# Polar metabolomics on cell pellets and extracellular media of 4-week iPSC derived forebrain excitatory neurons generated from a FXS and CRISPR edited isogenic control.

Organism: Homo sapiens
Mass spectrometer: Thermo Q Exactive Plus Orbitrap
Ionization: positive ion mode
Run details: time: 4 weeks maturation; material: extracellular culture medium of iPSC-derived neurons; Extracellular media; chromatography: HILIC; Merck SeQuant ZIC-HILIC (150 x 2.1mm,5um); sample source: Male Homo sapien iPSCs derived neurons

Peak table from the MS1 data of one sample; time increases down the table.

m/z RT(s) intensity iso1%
187.144 420 6.9e4 -
128.090 420 6.2e4 -
338.028 420 6.0e4 -
150.066 420 5.9e4 -
112.089 420 5.8e4 -
73.077 422 6.1e5 -
333.169 422 2.0e5 -
123.067 422 1.5e5 -
200.128 422 6.2e4 -
284.331 422 6.0e4 -
400.887 422 5.8e4 -
234.918 422 5.1e4 -
158.093 422 4.8e4 -
163.110 423 5.0e5 -
102.092 423 4.7e5 -
100.076 423 3.1e5 -
89.108 423 2.5e5 -
416.373 423 1.8e5 -
103.039 423 1.7e5 -
109.102 423 1.4e5 -
148.043 423 1.2e5 -
317.044 423 1.1e5 -
193.144 423 1.0e5 -
192.087 423 9.4e4 -
105.070 423 7.8e4 -
172.170 423 7.6e4 -
400.244 423 6.8e4 -
128.144 423 6.3e4 -
108.056 423 6.1e4 -
91.030 425 1.6e5 -
284.048 425 1.2e5 -
181.009 425 1.2e5 -
417.377 425 9.5e4 -
168.946 425 8.6e4 -
212.033 425 7.8e4 -
279.093 425 7.5e4 -
186.944 425 6.8e4 -
337.030 425 6.8e4 -
135.067 425 6.1e4 -
83.086 425 5.7e4 -
122.060 425 5.5e4 -
610.184 425 4.0e4 -
162.118 426 6.7e5 -
144.928 426 2.5e5 -
103.087 426 1.6e5 -
148.116 426 1.3e5 -
166.065 426 1.1e5 -
274.187 426 8.4e4 -
120.973 426 8.3e4 -
166.046 426 6.0e4 -
133.080 426 5.6e4 -
284.961 426 4.5e4 -
158.093 426 3.9e4 -
139.018 427 4.7e5 -
146.118 427 2.7e5 -
125.038 427 2.0e5 -
161.165 427 1.1e5 -
137.984 427 9.4e4 -
122.007 427 9.2e4 -
244.129 427 7.5e4 -
96.056 427 6.0e4 -
368.425 427 5.7e4 -
186.197 427 5.2e4 -
188.107 427 3.4e4 -
164.067 429 7.0e5 -
107.061 429 3.1e5 -
113.060 429 5.1e4 -
118.082 429 5.1e4 -
326.280 429 4.4e4 -
326.090 430 2.9e5 -
97.992 430 1.6e5 -
428.276 430 1.5e5 -
142.098 430 6.4e4 -
188.035 432 4.1e5 -
116.144 432 1.6e5 -
147.022 432 1.3e5 -
247.129 432 1.1e5 -
268.177 432 7.5e4 -
223.169 432 4.5e4 -
149.027 433 2.4e5 -
210.017 433 1.8e5 -
105.045 433 1.1e5 -
339.264 433 1.0e5 -
168.049 433 8.1e4 -
334.139 433 5.7e4 -
191.093 433 5.7e4 -
71.061 433 4.3e4 -
147.113 435 7.4e5 -
284.197 435 2.5e5 -
220.064 435 1.0e5 -
156.102 435 9.1e4 -
187.108 435 7.6e4 -
121.975 435 7.4e4 -
193.109 435 7.2e4 -
177.113 435 7.2e4 -
135.092 435 5.9e4 -
184.108 435 5.0e4 -
180.113 435 4.8e4 -
161.082 435 4.5e4 -
96.081 436 5.1e5 11
241.155 436 1.1e5 -
175.108 436 9.8e4 -
292.036 436 9.1e4 -
257.153 436 9.1e4 -
126.896 436 5.6e4 -
234.185 436 5.3e4 -
81.070 436 4.9e4 -
179.126 436 4.6e4 -
365.207 436 4.3e4 -
277.083 438 1.2e5 -
101.035 438 6.5e4 -
351.025 438 6.4e4 -
293.135 438 6.2e4 -
154.123 438 5.6e4 -
352.022 438 5.3e4 -
277.090 438 5.1e4 -
155.107 438 4.7e4 -
316.100 439 7.0e5 16
112.076 439 4.4e5 -
173.092 439 4.2e5 -
338.082 439 3.5e5 -
259.093 439 2.1e5 -
155.082 439 1.6e5 -
141.102 439 1.3e5 -
212.105 439 1.3e5 -
360.064 439 9.1e4 -
222.098 439 8.8e4 -
192.102 439 4.2e4 -
130.098 439 3.9e4 -
90.092 440 7.5e5 -
297.112 440 7.4e4 -
203.103 440 7.1e4 -
286.310 440 5.8e4 -
136.112 440 5.6e4 -
154.134 440 4.3e4 -
280.162 440 4.0e4 -
247.092 442 1.9e5 -
119.086 442 6.6e4 -
383.217 442 6.6e4 -
189.123 442 6.1e4 -
240.142 442 5.7e4 -
143.118 442 5.4e4 -
238.180 442 4.1e4 -
230.102 443 6.1e5 12
258.097 443 5.9e5 14
212.085 443 1.7e5 -
73.529 443 1.7e5 -
182.033 443 1.6e5 -
398.092 443 1.5e5 -
213.094 443 1.4e5 -
215.094 443 9.7e4 -
94.066 443 9.0e4 -
174.076 443 9.0e4 -
200.008 443 7.8e4 -
101.060 443 7.3e4 -
112.040 443 6.2e4 -
388.181 443 5.8e4 -
173.165 443 5.8e4 -
192.087 443 5.7e4 -
309.999 443 5.2e4 -
163.087 443 3.4e4 -
713.067 445 7.9e5 -
717.061 445 3.2e5 -
264.108 445 3.0e5 -
444.057 445 2.9e5 -
497.060 445 2.3e5 -
336.053 445 2.2e5 -
719.058 445 1.9e5 -
342.118 445 1.8e5 -
304.086 445 1.7e5 -
342.044 445 1.6e5 -
442.059 445 1.3e5 -
450.047 445 1.0e5 -
165.076 445 9.7e4 -
495.063 445 8.9e4 -
395.047 445 7.7e4 -
84.056 445 7.3e4 -
348.071 445 7.2e4 -
147.065 445 7.2e4 -
202.108 445 7.0e4 -
289.041 445 5.2e4 -
87.045 445 5.0e4 -
711.070 446 6.2e5 -
74.061 446 5.9e5 -
715.064 446 5.8e5 -
340.047 446 4.2e5 -
338.050 446 4.1e5 -
446.054 446 3.5e5 -
709.073 446 3.2e5 -
178.123 446 3.1e5 -
499.057 446 2.6e5 -
501.054 446 2.5e5 -
158.118 446 2.3e5 -
448.051 446 2.0e5 -
285.047 446 2.0e5 -
179.041 446 1.8e5 -
183.087 446 1.8e5 -
128.107 446 1.7e5 -
177.044 446 1.6e5 -
391.053 446 1.6e5 -
